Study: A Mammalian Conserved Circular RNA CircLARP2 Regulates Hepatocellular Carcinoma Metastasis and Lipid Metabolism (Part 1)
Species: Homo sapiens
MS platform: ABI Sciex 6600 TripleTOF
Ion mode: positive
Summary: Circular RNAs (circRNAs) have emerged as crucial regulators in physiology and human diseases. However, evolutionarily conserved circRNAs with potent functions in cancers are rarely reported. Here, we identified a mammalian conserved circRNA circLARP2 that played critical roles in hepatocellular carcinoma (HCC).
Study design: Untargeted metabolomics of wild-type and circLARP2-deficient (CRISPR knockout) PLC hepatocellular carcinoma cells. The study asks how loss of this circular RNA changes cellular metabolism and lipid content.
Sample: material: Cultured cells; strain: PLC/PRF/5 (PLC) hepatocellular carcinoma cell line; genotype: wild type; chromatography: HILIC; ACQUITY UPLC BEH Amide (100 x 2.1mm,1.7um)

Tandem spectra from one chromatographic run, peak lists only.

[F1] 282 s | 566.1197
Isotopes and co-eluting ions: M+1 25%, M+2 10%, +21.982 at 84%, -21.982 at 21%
(206.0325 19.3)
(222.0092 19.3)
(345.9754 6.4)
(351.0199 6.4)
(351.0647 6.4)
(382.9333 6.4)
(383.0598 39.7)
(404.9142 19.3)
(437.0769 6.4)
(506.1319 6.4)
(534.0648 6.4)
(534.0875 12.9)
(548.1398 6.4)
(566.1131 100.0)

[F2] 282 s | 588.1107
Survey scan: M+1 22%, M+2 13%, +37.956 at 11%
(206.0386 16.6)
(222.0217 100.0)
(389.0844 24.9)
(404.9255 16.6)
(404.9962 8.3)
(405.0697 33.1)
(405.0952 24.9)

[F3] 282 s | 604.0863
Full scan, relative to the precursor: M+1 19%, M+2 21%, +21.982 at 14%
(222.0238 91.7)
(237.9859 100.0)
(351.0042 9.6)
(383.0543 9.6)
(405.0612 38.5)
(405.0867 19.2)
(421.0077 9.6)
(421.0394 19.2)
(512.0228 9.6)
(540.2201 9.6)

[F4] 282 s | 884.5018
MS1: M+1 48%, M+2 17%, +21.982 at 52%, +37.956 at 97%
(237.9815 6.2)
(460.2198 6.2)
(460.2409 6.2)
(628.0111 3.1)
(678.4042 6.2)
(678.4225 3.1)
(881.7050 3.1)
(884.5112 100.0)

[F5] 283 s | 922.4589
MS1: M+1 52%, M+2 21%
(237.9859 2.0)
(405.0697 2.0)
(607.3125 2.0)
(607.3368 4.0)
(607.3749 2.0)
(862.4133 2.0)
(878.4617 2.0)
(884.4694 4.0)
(884.5363 4.0)
(919.5943 2.0)
(922.4559 100.0)

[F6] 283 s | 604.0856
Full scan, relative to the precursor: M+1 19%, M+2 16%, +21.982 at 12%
(206.0285 5.5)
(222.0113 100.0)
(237.9924 57.6)
(383.0571 5.5)
(405.0556 21.9)
(421.0135 10.9)
(421.0365 10.9)
(545.2189 5.5)
(566.1030 5.5)
(604.0928 5.5)

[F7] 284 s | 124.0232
(42.0344 100.0)
(78.0367 50.0)
(82.9966 100.0)
(83.0017 50.0)

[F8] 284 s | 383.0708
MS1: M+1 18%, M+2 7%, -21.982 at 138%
(130.0510 20.0)
(162.0733 20.0)
(189.9758 60.0)
(189.9875 40.0)
(222.0092 80.0)
(222.0259 20.0)
(236.0173 20.0)
(239.9997 20.0)
(240.0193 20.0)
(254.0157 20.0)
(318.9922 20.0)
(319.0148 60.0)
(319.0500 60.0)
(323.0407 20.0)
(333.0325 60.0)
(351.0279 60.0)
(351.0647 60.0)
(365.0558 20.0)
(383.0764 100.0)

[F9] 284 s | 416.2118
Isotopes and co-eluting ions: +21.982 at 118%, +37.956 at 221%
(86.0936 100.0)
(87.0520 6.1)
(101.0531 6.1)
(111.0485 12.2)
(114.0553 6.1)
(129.0530 12.2)
(133.0439 6.1)
(133.0650 6.1)
(143.1232 12.2)
(171.0680 12.2)
(171.0993 6.1)
(184.1506 6.1)
(229.1107 6.1)
(256.1635 12.2)
(256.1815 6.1)

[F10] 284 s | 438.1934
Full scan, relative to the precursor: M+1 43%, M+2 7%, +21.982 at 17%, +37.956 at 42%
(176.8710 20.0)
(237.9794 60.0)
(238.9863 40.0)
(238.9971 20.0)
(278.1393 60.0)
(278.1487 20.0)
(278.1557 20.0)
(306.1659 20.0)
(324.1378 40.0)
(349.1716 40.0)
(349.1899 80.0)
(349.2004 20.0)
(421.1404 40.0)
(421.1778 60.0)
(438.1940 100.0)

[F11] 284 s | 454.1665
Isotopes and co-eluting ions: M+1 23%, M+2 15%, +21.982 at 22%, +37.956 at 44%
(294.1278 33.3)
(322.1094 33.3)
(339.1250 33.3)
(340.1168 66.7)
(340.1376 66.7)
(437.1209 33.3)
(437.1533 100.0)

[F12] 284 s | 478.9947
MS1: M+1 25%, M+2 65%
(112.8893 20.0)
(222.0008 60.0)
(237.9707 40.0)
(237.9837 60.0)
(237.9902 100.0)

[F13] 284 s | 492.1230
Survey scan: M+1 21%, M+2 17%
(191.9449 50.0)
(360.0844 50.0)
(377.0850 50.0)
(377.1095 50.0)
(474.0965 100.0)
(474.1118 100.0)
(474.1332 50.0)

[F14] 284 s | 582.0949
(222.0050 52.0)
(222.0259 34.7)
(237.9794 34.7)
(263.1421 17.3)
(320.1277 17.3)
(383.0598 69.4)
(383.0873 52.0)
(389.0069 17.3)
(399.0428 100.0)
(399.0765 69.4)
(407.2022 17.3)
(411.0450 17.3)
(420.8837 17.3)
(420.9126 52.0)
(420.9644 17.3)
(564.0754 34.7)
(580.4662 17.3)

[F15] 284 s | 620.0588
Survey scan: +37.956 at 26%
(222.0113 71.9)
(237.2862 6.7)
(237.9794 100.0)
(420.9212 6.7)
(421.0337 33.3)
(421.0625 13.4)
(527.9932 6.7)
(538.1221 6.7)
(556.2100 6.7)
(560.0244 6.7)
(582.2619 6.7)

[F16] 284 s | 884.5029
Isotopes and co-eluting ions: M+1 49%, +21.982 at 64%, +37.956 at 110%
(237.9902 9.8)
(421.0452 3.3)
(460.1927 3.3)
(460.2258 6.5)
(460.2560 6.5)
(588.0951 3.3)
(678.4335 3.3)
(866.4953 3.3)
(884.5112 100.0)

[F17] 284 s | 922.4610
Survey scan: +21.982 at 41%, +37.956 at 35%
(237.9902 3.5)
(607.3229 1.8)
(607.3922 1.8)
(720.4084 1.8)
(878.3868 3.5)
(878.4117 1.8)
(884.5029 1.8)
(919.5219 1.8)
(922.4730 100.0)

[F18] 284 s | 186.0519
(84.9967 100.0)
(126.0488 100.0)

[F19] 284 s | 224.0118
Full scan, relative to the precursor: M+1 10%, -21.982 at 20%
(40.9599 100.0)
(45.0324 33.3)

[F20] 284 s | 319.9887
(222.0155 100.0)
(237.9772 100.0)
(237.9945 66.7)

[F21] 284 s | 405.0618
(206.0184 8.7)
(206.0285 8.7)
(206.0446 43.4)
(222.0092 100.0)
(244.0022 8.7)

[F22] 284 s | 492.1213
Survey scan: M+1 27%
(191.9468 100.0)
(191.9585 66.6)
(208.9554 33.3)
(226.9716 66.6)
(237.9794 33.3)
(339.1302 33.3)
(360.0551 33.3)
(377.0986 66.6)
(474.0934 33.3)
(474.1302 100.0)

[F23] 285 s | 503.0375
(177.8685 10.6)
(205.9559 10.6)
(222.0155 42.2)
(237.9642 21.1)
(237.9880 100.0)
(243.9144 10.6)

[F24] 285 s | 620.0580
(176.8747 4.9)
(222.0176 30.9)
(237.2667 3.3)
(237.9837 100.0)
(421.0365 22.4)
(421.1201 4.9)
(437.0181 3.3)

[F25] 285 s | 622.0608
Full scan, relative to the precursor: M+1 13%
(176.8747 18.4)
(178.8707 18.4)
(178.8801 9.2)
(222.0197 36.8)
(223.0154 9.2)
(224.0027 36.8)
(224.0259 9.2)
(225.9587 9.2)
(237.9859 98.9)
(238.9841 9.2)
(239.9910 100.0)
(240.7840 9.2)
(362.0095 9.2)
(394.9383 9.2)
(421.0423 27.6)
(422.9822 9.2)
(422.9995 18.4)
(423.0400 56.2)
(423.1065 18.4)
(437.0240 9.2)
(439.0209 18.4)

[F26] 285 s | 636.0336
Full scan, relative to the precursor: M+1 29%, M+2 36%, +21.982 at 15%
(237.9859 100.0)
(437.0093 12.5)

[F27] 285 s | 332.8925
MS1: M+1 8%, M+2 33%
(136.9393 100.0)

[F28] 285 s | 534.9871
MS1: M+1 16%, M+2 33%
(237.9880 100.0)

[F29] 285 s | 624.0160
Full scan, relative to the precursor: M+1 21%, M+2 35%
(176.8672 4.1)
(176.8784 4.1)
(225.9566 4.1)
(225.9713 18.9)
(237.9902 100.0)
(239.0058 4.1)
(239.9996 4.1)
(424.9786 6.2)
(425.0076 10.3)
(437.0092 6.2)

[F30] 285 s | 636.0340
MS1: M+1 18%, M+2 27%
(176.8728 4.7)
(237.9902 100.0)
(437.0004 9.5)

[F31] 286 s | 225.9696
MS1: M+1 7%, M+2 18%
(40.9635 100.0)
(102.9676 100.0)
(107.0454 100.0)

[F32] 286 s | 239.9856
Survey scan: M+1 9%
(40.9617 100.0)

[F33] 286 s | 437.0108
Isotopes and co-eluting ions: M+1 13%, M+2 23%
(40.9617 5.2)
(136.9475 3.4)
(138.9329 5.2)
(176.8652 3.4)
(176.8764 3.4)
(178.8780 13.1)
(180.8757 5.2)
(237.9835 100.0)
(238.9861 16.5)
(239.9908 8.6)
(240.9866 17.2)
(243.9142 3.4)

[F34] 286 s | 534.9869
(138.9362 8.7)
(176.8690 3.8)
(178.8761 4.7)
(178.8874 4.7)
(237.9900 100.0)
(238.9101 4.7)
(238.9883 3.8)
(239.9821 3.8)

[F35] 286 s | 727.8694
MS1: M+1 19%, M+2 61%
(136.9360 4.3)
(234.9173 11.1)
(237.9857 65.4)
(332.8964 14.4)
(333.8919 5.2)
(334.8915 5.3)
(334.9095 4.1)
(335.9647 100.0)
(433.9446 81.3)
(531.9265 3.3)

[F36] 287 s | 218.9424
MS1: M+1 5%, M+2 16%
(136.9327 100.0)

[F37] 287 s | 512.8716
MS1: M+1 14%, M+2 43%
(136.9393 100.0)
(218.9439 31.8)
(234.9173 40.1)
(316.9123 4.2)

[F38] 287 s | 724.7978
(136.9425 6.7)
(234.9173 38.6)
(332.8887 100.0)
(430.8647 11.9)
(528.8488 9.5)

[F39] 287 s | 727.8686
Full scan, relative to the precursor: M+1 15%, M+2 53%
(136.9393 3.2)
(234.9087 11.6)
(236.9138 4.6)
(237.9878 88.7)
(332.8989 14.4)
(333.9048 3.6)
(334.8889 5.1)
(335.8951 4.8)
(335.9621 100.0)
(433.9446 87.6)
(531.9232 4.2)

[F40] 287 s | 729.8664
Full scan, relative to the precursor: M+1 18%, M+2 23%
(176.8708 10.2)
(178.8743 4.1)
(234.9195 10.2)
(236.9182 17.1)
(237.9857 82.2)
(238.9839 4.1)
(239.0013 6.1)
(239.9951 26.4)
(332.8835 10.2)
(332.9015 6.1)
(334.9069 14.1)
(335.8823 4.1)
(335.9698 100.0)
(336.8745 4.1)
(336.9648 4.1)
(337.9586 78.6)
(433.9417 78.2)
(435.9491 79.1)
(473.8514 8.1)
(473.8697 17.3)
(531.8973 6.1)
(533.9150 10.2)

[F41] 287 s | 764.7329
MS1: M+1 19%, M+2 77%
(136.9442 3.4)
(176.8727 43.9)
(234.9109 6.8)
(274.8538 3.4)
(332.9041 3.4)
(371.6631 3.4)
(372.8262 100.0)
(470.8157 52.7)
(568.7101 3.4)
(568.7906 13.9)
(666.7674 3.4)
(706.6884 3.4)

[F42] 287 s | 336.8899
(40.9635 89.0)
(94.9319 19.8)
(96.9303 43.5)
(136.9426 40.1)
(137.9508 3.1)
(138.9462 100.0)
(139.9501 3.1)
(140.9393 38.8)
(176.8784 21.2)
(176.8896 9.4)
(178.8837 19.8)
(238.9862 6.3)
(239.0058 6.3)

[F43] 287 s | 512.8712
(136.9426 100.0)
(218.9419 36.9)
(234.9196 36.0)
(316.9300 5.0)

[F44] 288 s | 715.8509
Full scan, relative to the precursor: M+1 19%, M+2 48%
(136.9410 7.3)
(176.8746 7.3)
(223.9669 3.7)
(225.9692 65.2)
(234.9175 20.2)
(237.9836 3.7)
(321.9530 7.3)
(323.9455 95.4)
(332.8889 33.6)
(419.9414 5.5)
(419.9760 3.7)
(421.9250 100.0)
(421.9798 3.6)
(519.8779 5.5)
(519.8907 5.5)
(519.9227 5.5)
(608.7157 5.5)

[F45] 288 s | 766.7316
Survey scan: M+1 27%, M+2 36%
(136.9360 3.7)
(176.8690 47.1)
(178.8650 18.3)
(234.9089 7.4)
(274.8423 3.7)
(276.8354 3.7)
(330.8102 7.4)
(330.8205 3.7)
(332.9042 7.4)
(334.8865 7.4)
(372.8346 77.3)
(374.8261 100.0)
(412.7560 7.4)
(428.7965 11.0)
(470.8068 42.5)
(472.8305 56.2)
(510.7452 11.0)
(528.8329 7.4)
(568.8009 11.0)
(570.7531 14.6)
(570.7833 21.2)
(570.8236 18.3)

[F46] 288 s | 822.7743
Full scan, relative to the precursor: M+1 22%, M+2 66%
(136.9377 4.6)
(234.9196 17.0)
(332.8965 100.0)
(430.8708 32.0)
(528.8523 40.3)
(626.8247 5.3)

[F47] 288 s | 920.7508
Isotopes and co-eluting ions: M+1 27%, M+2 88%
(234.9132 4.2)
(332.8940 50.3)
(430.8795 23.0)
(528.8523 100.0)
(626.8282 46.0)

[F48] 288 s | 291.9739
(94.9278 60.0)
(193.9964 100.0)

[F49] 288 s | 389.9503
(136.9360 9.7)
(193.9984 100.0)

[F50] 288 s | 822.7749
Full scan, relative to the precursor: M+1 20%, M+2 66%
(136.9377 3.3)
(234.9153 16.1)
(332.8965 100.0)
(430.8795 32.6)
(528.8491 50.0)
(626.8282 3.8)

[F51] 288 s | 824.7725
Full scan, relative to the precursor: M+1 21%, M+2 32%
(136.9377 5.1)
(234.9196 20.3)
(236.9075 8.7)
(332.8940 100.0)
(333.8947 3.5)
(334.8917 48.9)
(372.8291 8.0)
(430.8650 22.9)
(432.8682 26.0)
(470.8037 12.8)
(528.8555 26.5)
(529.8384 3.5)
(530.8448 40.9)
(568.7808 4.7)
(628.8000 4.9)
(628.8211 4.2)

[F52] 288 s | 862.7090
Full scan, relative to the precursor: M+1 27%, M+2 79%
(176.8803 13.8)
(234.9239 4.8)
(332.8914 4.8)
(334.8994 4.8)
(372.8210 60.0)
(430.8795 4.8)
(470.8129 59.4)
(568.7808 100.0)
(666.7678 36.1)
(764.7346 4.8)

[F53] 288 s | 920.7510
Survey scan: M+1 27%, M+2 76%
(234.9110 6.8)
(332.8965 41.9)
(430.8708 31.0)
(528.8523 100.0)
(626.8247 42.8)

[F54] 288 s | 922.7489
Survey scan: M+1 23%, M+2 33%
(234.9153 10.7)
(236.9161 5.4)
(332.8991 41.7)
(333.8998 4.0)
(334.8968 34.9)
(430.8650 22.7)
(432.8653 19.9)
(470.7976 4.0)
(470.8312 4.0)
(528.8555 51.6)
(529.8416 7.5)
(530.8480 100.0)
(568.7942 7.4)
(626.8107 29.8)
(628.8211 48.4)
(666.7569 8.6)

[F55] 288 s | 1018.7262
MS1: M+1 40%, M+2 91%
(234.9089 4.3)
(332.8914 26.5)
(430.8795 18.4)
(528.8458 77.5)
(626.8142 100.0)
(724.7976 12.0)
(822.7438 3.2)
(822.7962 6.3)
(822.8163 7.6)

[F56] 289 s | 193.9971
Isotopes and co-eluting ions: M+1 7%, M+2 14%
(100.0189 100.0)

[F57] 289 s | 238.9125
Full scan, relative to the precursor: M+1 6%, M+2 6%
(40.9617 100.0)
(138.9380 4.8)

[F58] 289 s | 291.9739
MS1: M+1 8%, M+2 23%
(94.9291 10.6)
(136.9377 5.3)
(193.9906 100.0)

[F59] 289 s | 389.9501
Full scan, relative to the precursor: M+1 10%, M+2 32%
(136.9377 8.5)
(194.0004 100.0)

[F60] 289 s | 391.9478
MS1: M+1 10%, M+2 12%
(40.9617 15.3)
(94.9319 4.7)
(136.9393 15.1)
(138.9363 8.7)
(193.9965 100.0)
(196.0019 74.6)
